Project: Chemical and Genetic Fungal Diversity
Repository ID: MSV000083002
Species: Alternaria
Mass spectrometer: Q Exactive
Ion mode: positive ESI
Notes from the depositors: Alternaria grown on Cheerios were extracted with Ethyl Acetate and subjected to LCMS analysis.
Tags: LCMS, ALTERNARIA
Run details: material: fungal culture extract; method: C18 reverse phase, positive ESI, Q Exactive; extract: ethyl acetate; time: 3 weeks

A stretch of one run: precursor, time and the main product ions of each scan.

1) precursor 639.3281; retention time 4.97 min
  217.0806|3
  243.0645|3
  261.1059|4
  293.1326|52
  294.1357|3
  325.1585|55
  326.1614|4
  337.1585|100
  338.1611|9
  579.2226|2
  639.3275|27

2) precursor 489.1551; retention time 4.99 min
  278.9817|3
  334.9947|3
  336.0029|21
  345.0155|10
  350.0545|4
  374.0548|5
  391.0570|3
  392.0650|100
  393.0679|12
  419.0887|2
  448.1275|73
  449.1306|11

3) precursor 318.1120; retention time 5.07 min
  229.0734|3
  236.0576|4
  254.0692|11
  272.0801|100
  273.0836|6
  277.0854|5
  278.0502|2
  285.0384|4
  286.0416|2
  290.0908|31
  295.0959|25
  296.0985|2
  313.1063|3
  318.1129|4

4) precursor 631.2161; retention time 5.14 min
  207.0979|3
  334.9950|4
  336.0030|13
  336.0406|3
  345.0160|9
  360.0399|5
  378.0498|89
  379.0531|9
  392.0656|61
  393.0688|6
  434.1125|100
  435.1153|13
  448.1281|44
  449.1311|6

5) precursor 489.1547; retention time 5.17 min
  278.9817|3
  334.9946|3
  336.0030|19
  345.0156|9
  350.0547|4
  374.0549|5
  391.0573|3
  392.0652|100
  393.0681|12
  419.0888|2
  448.1276|71
  449.1307|10

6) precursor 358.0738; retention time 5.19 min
  62.0602|3
  163.0362|22
  164.0397|2
  177.0880|4
  217.1194|100
  218.1228|18
  229.0549|4
  272.0800|8
  295.0959|2
  322.2733|2
  325.0388|2
  340.0628|90
  341.0658|12
  358.0735|35

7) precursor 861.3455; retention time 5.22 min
  336.0031|9
  392.0654|60
  393.0681|6
  413.0781|14
  448.1279|54
  449.1304|7
  531.1945|6
  559.1888|6
  574.2108|100
  575.2141|19
  602.2057|13
  620.2156|9
  664.2423|51
  665.2456|10

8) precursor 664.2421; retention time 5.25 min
  280.1819|4
  308.1755|4
  401.0545|5
  411.0619|7
  413.0783|17
  531.1945|8
  546.2169|5
  547.2037|5
  559.1880|8
  563.1945|4
  574.2109|100
  575.2141|22
  602.2061|13
  664.2425|22

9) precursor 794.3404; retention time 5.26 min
  188.1557|10
  307.0129|28
  335.0080|18
  336.0036|14
  391.0702|64
  392.0665|100
  393.0689|11
  432.0966|12
  448.1279|99
  449.1306|15
  507.2918|11
  510.1559|10
  579.2261|42
  597.2370|41

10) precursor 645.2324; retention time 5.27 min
  334.9959|2
  336.0032|16
  345.0158|6
  350.0547|3
  374.0550|5
  392.0655|100
  393.0685|11
  448.1280|72
  449.1310|9

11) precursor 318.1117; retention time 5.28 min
  81.0698|3
  95.0853|4
  213.1269|5
  229.0739|4
  236.0576|3
  254.0690|12
  272.0800|100
  273.0832|6
  277.0862|6
  290.0908|30
  295.0957|27
  296.0988|3
  313.1068|3
  318.1128|5

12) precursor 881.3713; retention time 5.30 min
  336.0031|13
  392.0652|100
  393.0680|12
  448.1277|81
  449.1307|12
  535.1871|10
  549.2081|10
  577.2339|10
  578.2411|10
  593.1920|10
  622.2309|86
  623.2339|18
  640.2422|9
  684.2673|20

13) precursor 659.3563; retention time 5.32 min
  163.0722|16
  177.0878|90
  178.0919|3
  207.0984|100
  208.1018|5
  239.1245|9
  253.1400|9
  269.1350|10
  283.1506|47
  301.1610|10
  337.1587|4
  377.2132|3
  551.2200|5
  583.2465|3

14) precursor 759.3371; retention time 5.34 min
  259.0996|15
  277.1104|41
  295.1208|14
  300.1261|7
  353.1417|6
  381.1363|4
  399.1465|31
  400.1502|4
  417.1572|100
  418.1607|14
  435.1677|7
  440.1730|23
  441.1755|4
  759.3375|67

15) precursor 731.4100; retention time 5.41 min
  163.0361|15
  229.1557|18
  245.1506|27
  246.1543|2
  369.2024|64
  370.2058|9
  385.1972|100
  386.2007|13

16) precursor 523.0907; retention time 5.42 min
  345.0043|4
  346.0123|4
  362.0072|14
  363.0140|5
  397.0241|4
  411.0134|8
  424.0103|4
  428.0179|5
  439.0343|3
  466.0206|6
  467.0284|64
  468.0316|7
  505.1053|5
  523.0912|100

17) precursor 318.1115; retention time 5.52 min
  95.0853|2
  163.0725|2
  229.0743|3
  236.0581|4
  254.0692|12
  272.0802|100
  273.0836|5
  277.0866|7
  290.0908|30
  295.0958|27
  296.0980|3
  313.1061|4
  318.1125|5

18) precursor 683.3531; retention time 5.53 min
  337.1585|100
  338.1612|8
  369.1845|21
  683.3531|17

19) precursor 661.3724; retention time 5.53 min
  163.0722|4
  177.0879|86
  178.0921|3
  207.0984|100
  208.1017|5
  239.1244|4
  253.1401|6
  269.1350|6
  283.1507|74
  284.1537|6
  301.1610|21
  315.1769|8

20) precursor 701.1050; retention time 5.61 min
  287.0782|11
  301.0157|26
  303.0312|8
  443.0531|9
  580.0684|12
  581.0745|8
  582.0834|20
  593.0336|9
  600.0948|8
  608.0634|100
  609.0665|22
  611.0504|7
  626.0731|58
  627.0762|14

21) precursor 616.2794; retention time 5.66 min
  285.0388|14
  363.1118|2
  419.1747|100
  420.1779|10

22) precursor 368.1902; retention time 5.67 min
  81.0697|2
  95.0853|2
  107.0854|2
  109.1009|2
  121.1010|2
  163.0362|59
  164.0396|7
  204.0628|2
  227.1402|60
  228.1436|15
  229.1566|6
  268.1665|4
  293.2084|2
  368.1901|100

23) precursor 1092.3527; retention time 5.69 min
  278.9818|2
  334.9945|2
  336.0030|17
  345.0156|7
  350.0545|3
  374.0549|5
  390.0698|2
  392.0652|100
  393.0681|9
  419.0889|2
  448.1277|91
  449.1307|10

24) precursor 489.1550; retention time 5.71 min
  180.1014|2
  278.9816|4
  334.9948|3
  336.0030|22
  345.0156|10
  350.0547|4
  374.0549|5
  392.0651|100
  393.0680|12
  419.0888|2
  448.1275|78
  449.1307|11

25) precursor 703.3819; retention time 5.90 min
  177.0880|100
  178.0920|4
  207.0985|100
  208.1017|4
  253.1402|6
  269.1354|3
  283.1508|47
  284.1530|3
  301.1611|11
  329.1929|2
  359.2036|3
  377.2129|5
  610.0640|3

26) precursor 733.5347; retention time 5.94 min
  60.0445|58
  177.0880|3
  207.0984|3
  264.2681|2
  270.2785|2
  282.2785|17
  283.2823|3
  300.2890|19
  301.2925|3
  318.2994|100
  319.3028|16

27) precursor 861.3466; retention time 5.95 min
  318.2997|3
  336.0032|13
  345.0154|5
  350.0552|2
  374.0553|4
  390.0699|5
  392.0656|93
  393.0685|9
  446.1324|4
  448.1281|100
  449.1310|12

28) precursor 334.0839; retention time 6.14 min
  109.1010|7
  110.1044|5
  158.9736|8
  161.0959|6
  252.0301|7
  257.0803|7
  270.0417|60
  288.0522|68
  289.0547|6
  293.0576|100
  294.0604|10
  311.0682|24
  315.2220|7
  334.0840|44

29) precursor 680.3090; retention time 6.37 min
  270.0415|9
  336.0757|10
  364.0705|14
  412.1559|40
  421.1408|14
  438.1432|22
  440.1884|13
  442.2029|10
  465.1308|100
  466.1331|13
  609.2601|74
  610.2634|17
  637.2917|23
  680.3091|34

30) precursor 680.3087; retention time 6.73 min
  336.0759|10
  364.0709|12
  412.1559|37
  421.1407|13
  438.1435|21
  440.1879|13
  442.2029|10
  465.1306|100
  466.1333|14
  483.2052|9
  609.2598|70
  610.2629|15
  637.2911|24
  680.3085|32

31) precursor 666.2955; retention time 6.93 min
  350.0546|11
  398.1404|13
  407.1256|13
  412.1558|26
  424.1278|27
  428.1873|8
  433.1028|10
  434.1113|12
  451.1152|100
  452.1182|11
  595.2450|97
  596.2480|20
  623.2759|26
  666.2945|43

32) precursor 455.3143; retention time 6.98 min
  69.0699|24
  81.0697|30
  85.0646|38
  93.0697|21
  95.0854|26
  99.0803|100
  107.0854|34
  111.0802|94
  121.1009|27
  215.1427|42
  229.1584|27
  411.2883|26
  437.3058|35
  455.3190|61

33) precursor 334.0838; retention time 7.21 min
  158.9736|8
  164.1514|5
  252.0305|7
  257.0804|8
  270.0418|60
  271.0446|5
  287.0559|5
  288.0524|67
  289.0552|6
  293.0577|100
  294.0601|9
  305.1928|6
  311.0682|27
  334.0845|55

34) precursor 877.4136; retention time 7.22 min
  232.0939|22
  364.0707|32
  392.0651|80
  412.1556|30
  438.1436|70
  448.1277|87
  465.1312|100
  483.2061|30
  609.2597|79
  610.2636|18
  637.2911|26
  662.2990|42
  680.3092|93
  681.3130|22

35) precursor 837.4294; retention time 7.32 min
  201.1635|6
  230.0333|5
  394.1677|49
  395.1709|7
  412.1785|100
  413.1817|15
  430.1891|9
  435.1944|41
  436.1978|7
  749.3804|25
  750.3835|9
  793.4069|31
  794.4106|11
  837.4306|7

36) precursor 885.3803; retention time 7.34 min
  412.1562|49
  424.1281|21
  438.1438|16
  451.1152|78
  465.1309|67
  595.2449|100
  596.2484|22
  609.2601|68
  610.2626|17
  623.2744|27
  637.2919|18
  666.2942|73
  667.2969|18
  680.3091|53

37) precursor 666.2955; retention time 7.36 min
  322.0598|11
  350.0560|9
  398.1408|11
  407.1254|15
  412.1563|24
  424.1277|24
  434.1111|11
  440.1870|10
  451.1154|100
  452.1179|13
  595.2452|78
  596.2475|15
  623.2759|23
  666.2916|35

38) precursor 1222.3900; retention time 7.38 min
  201.1634|15
  432.0963|20
  453.1584|13
  476.1229|26
  549.0254|13
  567.0349|31
  585.0464|46
  608.0643|13
  746.1288|17
  748.1077|16
  764.1390|100
  765.1418|19
  823.1529|59
  1025.2894|16

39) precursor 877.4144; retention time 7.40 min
  176.0315|41
  232.0939|89
  233.0975|26
  364.0706|32
  392.0653|83
  412.1705|28
  438.1437|70
  448.1279|99
  465.1310|92
  483.2064|32
  609.2597|84
  662.2993|48
  680.3093|100
  681.3128|26

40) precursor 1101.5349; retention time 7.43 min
  236.0888|13
  360.1924|5
  380.2186|10
  434.2657|8
  465.1252|4
  470.1084|5
  628.2189|9
  632.2496|6
  703.2987|100
  704.3017|19
  789.3523|4
  842.3892|4
  860.3994|36
  861.4022|9

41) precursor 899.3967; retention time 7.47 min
  364.0706|10
  412.1560|36
  421.1406|11
  438.1434|22
  440.1880|11
  442.2022|9
  448.1276|9
  465.1307|86
  466.1337|13
  609.2598|100
  610.2628|24
  637.2912|29
  680.3089|81
  681.3117|22

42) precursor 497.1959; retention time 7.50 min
  170.1536|100
  171.1573|8
  219.0672|11
  240.0158|18
  284.0420|20
  310.3094|8
  412.1399|15
  430.1501|8
  446.1451|17
  456.1680|66
  457.1719|10
  474.1773|47
  478.3365|21
  497.1930|40

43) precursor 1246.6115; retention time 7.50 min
  201.1635|9
  336.0031|12
  392.0652|100
  393.0683|8
  432.0965|26
  443.0876|6
  448.1280|87
  449.1332|15
  476.1227|47
  477.1259|6
  487.1129|7
  606.2369|20
  650.2628|36
  651.2653|6

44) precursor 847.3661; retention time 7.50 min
  175.1478|7
  201.1633|16
  336.0032|15
  345.0161|6
  392.0653|100
  393.0681|12
  432.0962|18
  448.1279|97
  449.1322|19
  476.1228|34
  477.1260|6
  487.1140|6
  606.2372|16
  650.2627|9

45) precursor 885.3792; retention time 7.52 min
  412.1555|49
  424.1274|18
  440.1886|17
  451.1151|74
  465.1310|66
  595.2453|100
  596.2482|22
  609.2598|62
  623.2755|25
  637.2902|17
  666.2944|69
  667.2977|19
  680.3086|48
  885.3718|25

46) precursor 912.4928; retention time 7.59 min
  410.1404|25
  412.1562|88
  430.1667|32
  465.1310|16
  484.2135|100
  485.2192|18
  501.2167|37
  502.2238|65
  525.2402|35
  697.3118|22
  841.4415|54
  842.4446|16
  869.4733|19
  912.4922|63

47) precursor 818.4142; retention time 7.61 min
  419.1747|100
  420.1786|13
  577.2839|9
  578.2870|2
  621.3092|16
  622.3126|4

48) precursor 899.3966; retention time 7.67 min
  364.0705|11
  412.1560|36
  421.1413|11
  438.1434|21
  440.1886|12
  442.2034|10
  465.1309|90
  466.1341|12
  609.2600|100
  610.2631|22
  637.2914|28
  680.3092|74
  681.3122|20
  899.3901|14

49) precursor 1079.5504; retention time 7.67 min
  364.0706|10
  412.1557|33
  421.1419|10
  438.1434|18
  440.1881|11
  465.1308|82
  466.1346|11
  483.2057|11
  609.2599|100
  610.2629|19
  637.2917|29
  662.2993|8
  680.3091|94
  681.3130|25

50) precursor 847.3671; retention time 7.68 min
  175.1479|5
  201.1635|9
  336.0033|14
  345.0161|5
  350.0552|4
  374.0551|4
  392.0655|100
  393.0683|11
  432.0966|14
  448.1281|98
  449.1321|15
  476.1229|25
  606.2372|9
  650.2627|6

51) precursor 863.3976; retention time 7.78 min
  378.0495|70
  392.0652|55
  424.1279|73
  434.1119|100
  438.1430|57
  448.1267|55
  451.1152|80
  465.1309|54
  483.2061|33
  595.2452|76
  609.2597|41
  648.2838|48
  666.2946|96
  680.3086|51

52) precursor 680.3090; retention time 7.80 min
  336.0760|11
  364.0708|13
  412.1558|38
  421.1409|15
  438.1434|27
  440.1882|12
  447.1171|11
  465.1307|100
  466.1337|13
  483.2056|11
  609.2599|85
  610.2628|19
  637.2913|27
  680.3090|43

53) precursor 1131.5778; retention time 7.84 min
  412.1560|64
  430.1666|20
  465.1307|27
  484.2131|75
  501.2173|22
  502.2237|53
  525.2401|27
  697.3116|22
  769.3840|25
  841.4407|55
  869.4714|17
  912.4913|100
  913.4937|28
  1131.5756|93

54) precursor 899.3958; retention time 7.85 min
  364.0706|11
  412.1559|39
  421.1408|13
  438.1430|20
  440.1880|13
  442.2027|11
  465.1307|92
  466.1333|12
  609.2597|100
  610.2627|20
  637.2911|29
  680.3087|78
  681.3114|17
  899.3873|15

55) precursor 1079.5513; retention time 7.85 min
  364.0706|9
  412.1559|34
  421.1411|10
  438.1430|19
  440.1884|10
  465.1307|80
  466.1351|10
  483.2049|10
  609.2597|100
  610.2631|18
  637.2919|29
  662.2996|10
  680.3090|98
  681.3127|23

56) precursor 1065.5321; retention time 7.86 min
  398.1407|11
  407.1257|9
  412.1559|21
  424.1271|16
  451.1151|73
  452.1167|8
  476.1225|11
  595.2451|100
  596.2483|20
  623.2762|27
  648.2852|10
  666.2940|95
  667.2972|24
  1065.5433|8

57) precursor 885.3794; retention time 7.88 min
  412.1559|44
  424.1278|21
  440.1877|16
  451.1150|76
  465.1309|59
  595.2450|100
  596.2479|23
  609.2597|58
  623.2761|30
  637.2918|16
  666.2946|70
  667.2961|18
  680.3090|51
  885.3733|24

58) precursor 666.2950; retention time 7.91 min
  184.0732|12
  350.0551|10
  398.1406|14
  407.1256|14
  412.1558|23
  424.1281|27
  433.1012|10
  434.1109|11
  451.1152|100
  452.1178|12
  595.2452|87
  596.2479|15
  623.2756|26
  666.2943|39

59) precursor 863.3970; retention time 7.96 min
  364.0710|30
  378.0493|51
  392.0649|62
  424.1277|80
  434.1121|83
  438.1426|40
  448.1275|54
  451.1151|88
  465.1306|49
  595.2452|86
  609.2600|33
  648.2842|52
  666.2943|100
  680.3091|45

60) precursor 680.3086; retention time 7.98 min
  336.0760|11
  364.0708|14
  412.1559|38
  421.1412|16
  438.1434|20
  440.1885|12
  442.2027|11
  447.1176|12
  465.1308|100
  466.1332|12
  609.2598|64
  610.2626|12
  637.2916|20
  680.3094|28

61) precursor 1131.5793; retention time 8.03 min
  412.1559|71
  430.1668|22
  465.1303|26
  484.2132|83
  501.2166|22
  502.2239|58
  525.2401|29
  697.3121|24
  769.3833|23
  841.4404|56
  869.4719|18
  912.4915|100
  913.4944|27
  1131.5791|83

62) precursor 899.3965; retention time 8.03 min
  364.0707|11
  412.1560|39
  421.1409|12
  438.1433|21
  440.1877|14
  442.2029|9
  465.1307|92
  466.1333|11
  609.2598|100
  610.2629|20
  637.2915|27
  680.3089|77
  681.3118|18
  899.3873|14

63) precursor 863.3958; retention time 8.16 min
  364.0709|18
  392.0654|58
  398.1405|22
  424.1280|61
  434.1118|43
  438.1432|18
  448.1277|57
  451.1153|66
  465.1297|21
  595.2454|74
  623.2755|21
  648.2834|40
  666.2940|100
  667.2975|30

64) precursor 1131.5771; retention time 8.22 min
  412.1560|63
  430.1665|19
  465.1308|24
  484.2130|71
  501.2162|21
  502.2237|48
  525.2400|26
  697.3114|21
  769.3842|21
  841.4407|49
  869.4727|17
  912.4915|100
  913.4944|23
  1131.5790|75

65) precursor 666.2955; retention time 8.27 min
  350.0549|9
  398.1403|13
  407.1256|13
  412.1561|24
  424.1282|22
  433.1016|9
  434.1110|9
  440.1881|9
  451.1152|100
  452.1183|11
  595.2452|85
  596.2483|15
  623.2762|24
  666.2944|36

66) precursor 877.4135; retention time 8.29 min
  364.0706|25
  392.0654|45
  412.1558|23
  438.1435|63
  448.1278|69
  465.1309|78
  483.2059|26
  607.2450|18
  609.2599|72
  610.2629|15
  637.2913|20
  662.2996|43
  680.3091|100
  681.3115|25

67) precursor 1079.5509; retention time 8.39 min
  364.0707|9
  412.1558|33
  421.1405|10
  438.1431|20
  440.1879|12
  465.1306|79
  466.1341|10
  483.2055|10
  609.2596|100
  610.2628|18
  637.2916|31
  662.2990|9
  680.3089|94
  681.3120|23

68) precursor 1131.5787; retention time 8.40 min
  412.1559|60
  430.1664|20
  465.1308|26
  484.2131|70
  501.2166|20
  502.2237|48
  525.2397|29
  609.2600|17
  697.3120|20
  769.3835|22
  841.4406|50
  912.4915|100
  913.4946|23
  1131.5786|80

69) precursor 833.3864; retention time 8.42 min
  311.0441|11
  336.0753|19
  364.0709|24
  392.0656|40
  392.1388|14
  435.0827|16
  438.1438|100
  439.1467|15
  448.1281|78
  449.1335|14
  465.1308|36
  471.1695|30
  607.2453|40
  636.2834|17

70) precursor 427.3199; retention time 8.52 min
  57.0701|18
  69.0698|100
  81.0697|18
  83.0853|30
  95.0853|17
  105.0697|11
  107.0853|15
  109.1010|14
  125.1322|12
  161.1321|28
  167.0699|12
  168.1016|13
  409.3133|15
  427.3248|85

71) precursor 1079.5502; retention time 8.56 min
  364.0707|9
  412.1560|32
  421.1409|10
  438.1431|19
  440.1880|10
  465.1308|78
  466.1342|10
  483.2053|10
  609.2599|99
  610.2631|19
  637.2921|28
  662.2994|9
  680.3092|100
  681.3124|23

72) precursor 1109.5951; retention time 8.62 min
  232.0941|2
  412.1562|6
  430.1664|2
  465.1309|8
  484.2123|3
  501.2169|5
  609.2590|10
  610.2630|2
  637.2909|3
  680.3084|9
  681.3120|2
  894.4810|4
  912.4932|5
  1109.5935|100

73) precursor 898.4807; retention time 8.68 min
  398.1409|69
  412.1570|100
  458.1627|36
  465.1305|71
  470.1993|75
  484.2140|85
  487.2026|33
  488.2078|48
  502.2245|44
  511.2254|32
  609.2598|73
  680.3093|58
  827.4263|84
  898.4737|90

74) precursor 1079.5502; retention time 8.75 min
  364.0708|9
  412.1559|34
  421.1410|10
  438.1430|20
  440.1884|10
  465.1307|86
  466.1342|11
  483.2050|11
  609.2599|100
  610.2630|18
  637.2921|28
  662.2990|9
  680.3090|99
  681.3126|23

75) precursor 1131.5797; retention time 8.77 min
  412.1559|64
  430.1666|21
  465.1306|24
  484.2131|73
  501.2166|22
  502.2237|50
  525.2398|33
  697.3115|22
  769.3832|25
  841.4409|53
  869.4730|18
  912.4918|100
  913.4936|21
  1131.5791|80

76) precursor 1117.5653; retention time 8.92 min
  412.1563|67
  430.1675|22
  484.2136|76
  501.2160|24
  502.2241|57
  525.2399|32
  697.3117|22
  769.3826|21
  841.4408|50
  898.4763|26
  912.4920|100
  913.4947|28
  919.7328|17
  1117.5653|95

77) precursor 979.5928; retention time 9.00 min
  203.0519|2
  259.0785|1
  306.2784|10
  307.2818|2
  347.0938|2
  365.1042|4
  421.1304|2
  537.3022|28
  538.3056|5
  575.5010|3
  699.3531|40
  700.3568|8
  817.5397|4
  979.5927|100

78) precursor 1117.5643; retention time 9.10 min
  412.1562|62
  430.1674|20
  484.2133|76
  501.2169|25
  502.2237|50
  525.2403|31
  769.3824|20
  827.4268|19
  841.4415|44
  898.4767|30
  912.4922|100
  913.4935|30
  919.7316|28
  1117.5665|99

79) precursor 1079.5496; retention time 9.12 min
  184.0730|10
  412.1561|31
  421.1415|9
  438.1431|18
  440.1891|10
  465.1308|78
  466.1344|10
  483.2056|10
  609.2599|97
  610.2632|18
  637.2921|28
  662.2991|10
  680.3091|100
  681.3129|23

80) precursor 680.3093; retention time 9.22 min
  364.0707|12
  412.1558|37
  421.1409|14
  438.1432|23
  440.1887|13
  442.2033|10
  447.1181|11
  448.1266|11
  465.1308|100
  466.1336|13
  609.2600|96
  610.2626|21
  637.2916|27
  680.3088|46

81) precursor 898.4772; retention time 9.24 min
  398.1407|65
  412.1568|65
  470.1986|75
  484.2139|76
  487.2012|32
  488.2082|54
  501.2180|35
  502.2241|48
  511.2249|37
  683.2957|35
  827.4265|85
  828.4288|31
  855.4567|31
  898.4750|100

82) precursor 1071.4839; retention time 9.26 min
  184.0731|8
  198.1122|16
  319.1660|8
  359.1846|7
  360.1925|16
  410.1400|8
  477.1566|11
  628.2191|36
  629.2261|63
  630.2296|10
  672.2462|24
  673.2518|100
  674.2550|17
  830.3544|16

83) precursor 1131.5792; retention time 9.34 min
  412.1559|60
  430.1665|19
  465.1309|26
  484.2133|68
  501.2168|21
  502.2239|47
  525.2397|30
  697.3124|18
  769.3834|23
  841.4411|48
  869.4727|17
  912.4914|100
  913.4943|25
  1131.5790|79

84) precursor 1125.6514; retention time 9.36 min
  85.0270|2
  91.0374|2
  97.0269|2
  347.0940|7
  365.1038|2
  509.1465|7
  521.3074|9
  527.1575|2
  567.1876|6
  683.3578|3
  801.5460|3
  845.4099|37
  846.4131|8
  1125.6522|100

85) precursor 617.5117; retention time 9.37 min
  67.0542|38
  69.0699|24
  81.0698|49
  83.0853|25
  93.0698|22
  95.0854|52
  97.1010|18
  107.0854|20
  109.1010|30
  121.1009|25
  123.1165|15
  135.1166|19
  599.5012|17
  617.5064|100

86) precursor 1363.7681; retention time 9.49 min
  412.1559|44
  430.1667|14
  484.2130|50
  485.2172|18
  501.2159|12
  502.2234|34
  525.2406|22
  697.3110|16
  769.3833|16
  841.4402|25
  842.4441|17
  912.4913|26
  913.4946|18
  1363.7660|100

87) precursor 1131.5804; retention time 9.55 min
  412.1559|86
  430.1659|25
  465.1306|34
  484.2132|94
  501.2164|27
  502.2239|63
  525.2399|50
  609.2627|21
  697.3116|28
  769.3832|33
  841.4410|60
  912.4916|100
  913.4940|22
  1131.5798|88

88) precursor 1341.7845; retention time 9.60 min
  410.1396|8
  412.1562|31
  430.1658|12
  484.2128|40
  501.2164|17
  502.2239|24
  525.2397|16
  697.3105|13
  769.3821|12
  841.4404|35
  869.4733|12
  894.4794|10
  912.4911|100
  913.4946|22

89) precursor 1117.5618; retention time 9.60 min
  412.1559|66
  484.2131|62
  501.2173|23
  502.2235|48
  525.2400|30
  769.3863|20
  827.4268|21
  841.4412|39
  898.4756|29
  912.4916|82
  913.4973|21
  919.7321|65
  920.7359|33
  1117.5664|100

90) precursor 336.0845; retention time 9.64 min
  169.9740|6
  187.9850|9
  211.0009|11
  215.9798|6
  229.9590|100
  230.9623|4
  233.9902|14
  238.9957|35
  257.0060|12
  280.0222|11
  290.0530|8
  295.0576|23
  313.0688|46
  336.0847|53

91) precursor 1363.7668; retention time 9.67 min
  412.1558|30
  430.1664|9
  465.1307|7
  484.2131|35
  501.2168|8
  502.2238|24
  525.2403|15
  697.3116|11
  769.3831|11
  841.4406|18
  869.4731|8
  912.4918|18
  935.4811|7
  1363.7655|100
